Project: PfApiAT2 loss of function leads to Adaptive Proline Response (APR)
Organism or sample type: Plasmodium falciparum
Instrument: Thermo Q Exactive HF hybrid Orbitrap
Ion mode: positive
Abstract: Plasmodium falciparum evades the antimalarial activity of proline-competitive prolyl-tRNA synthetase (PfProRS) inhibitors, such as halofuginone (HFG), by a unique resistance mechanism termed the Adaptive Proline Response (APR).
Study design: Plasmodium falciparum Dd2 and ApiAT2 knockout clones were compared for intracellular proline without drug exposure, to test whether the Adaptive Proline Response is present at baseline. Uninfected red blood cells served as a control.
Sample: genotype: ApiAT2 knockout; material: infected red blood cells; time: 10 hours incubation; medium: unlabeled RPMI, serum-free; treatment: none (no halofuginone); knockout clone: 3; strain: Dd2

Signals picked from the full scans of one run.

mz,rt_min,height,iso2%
125.084,8.32,5.9e5,-
148.087,8.34,2.1e5,-
70.065,8.34,1.3e6,-
118.123,8.34,2.4e5,-
247.145,8.35,3.4e5,-
126.128,8.35,3.0e5,-
123.081,8.36,6.5e5,-
247.183,8.36,5.8e5,-
185.115,8.36,3.0e5,-
207.143,8.36,2.5e5,-
117.102,8.36,2.1e5,-
187.218,8.36,2.8e5,-
124.092,8.36,3.8e5,-
269.148,8.36,2.7e5,-
216.096,8.37,2.8e5,-
214.079,8.37,3.4e5,-
230.096,8.37,2.2e5,-
306.129,8.38,6.0e5,-
148.097,8.38,2.9e5,-
124.082,8.39,3.2e5,-
186.213,8.39,4.9e5,-
75.100,8.41,2.6e5,-
118.065,8.42,8.2e5,-
214.080,8.44,2.9e5,-
243.183,8.44,2.8e5,-
302.134,8.44,4.9e5,-
217.118,8.45,1.4e6,-
90.055,8.45,3.7e5,-
133.074,8.46,3.3e5,-
170.032,8.46,1.2e6,-
154.058,8.46,7.9e5,-
136.048,8.46,4.6e5,-
187.218,8.48,2.4e5,-
146.980,8.50,1.1e6,-
186.213,8.50,5.4e5,-
123.081,8.52,6.7e5,-
118.086,8.52,1.2e6,-
253.121,8.52,5.1e5,-
173.056,8.52,4.8e5,-
213.048,8.52,4.9e5,-
187.218,8.53,2.9e5,-
156.029,8.53,2.4e5,-
132.077,8.53,1.2e6,-
185.115,8.53,3.4e5,-
118.123,8.54,2.2e5,-
118.086,8.55,1.2e6,-
123.081,8.55,6.8e5,-
214.079,8.57,3.1e5,-
219.145,8.57,4.1e5,-
215.089,8.57,2.6e5,-
83.060,8.58,4.9e5,-
216.063,8.58,3.9e5,-
198.053,8.58,2.3e5,-
147.076,8.59,5.1e5,-
186.213,8.60,5.8e5,-
203.102,8.60,3.3e5,-
187.218,8.61,2.5e5,-
104.071,8.61,3.1e5,-
146.165,8.62,1.4e6,-
146.980,8.62,9.4e5,-
173.092,8.62,7.1e5,-
163.123,8.62,5.8e5,-
271.166,8.62,2.3e5,-
186.214,8.62,5.2e5,-
187.218,8.63,2.7e5,-
248.087,8.64,3.7e5,-
146.980,8.65,8.3e5,-
118.086,8.65,1.4e6,-
123.081,8.66,7.6e5,-
142.991,8.66,2.4e5,-
118.065,8.66,7.5e5,-
161.969,8.66,5.0e5,-
226.012,8.66,3.2e5,-
141.983,8.67,2.3e5,-
142.948,8.68,6.4e5,-
163.133,8.68,1.4e6,-
143.959,8.68,8.4e5,43
128.019,8.68,8.2e5,-
186.981,8.68,6.8e5,-
140.996,8.68,5.2e5,-
262.128,8.69,1.5e6,-
186.213,8.69,5.8e5,-
139.988,8.69,5.6e5,-
262.164,8.69,4.5e5,-
167.013,8.69,3.1e5,-
187.218,8.69,2.4e5,-
440.138,8.70,1.0e6,-
118.065,8.70,7.8e5,-
125.986,8.70,4.4e5,-
186.228,8.70,4.6e5,-
123.081,8.71,7.0e5,-
82.537,8.72,2.6e5,-
104.107,8.72,1.5e6,-
130.017,8.72,8.5e5,-
202.144,8.73,2.7e5,-
210.196,8.73,2.6e5,-
187.218,8.73,2.2e5,-
129.020,8.74,1.5e6,-
112.006,8.74,7.9e5,-
146.980,8.74,9.7e5,-
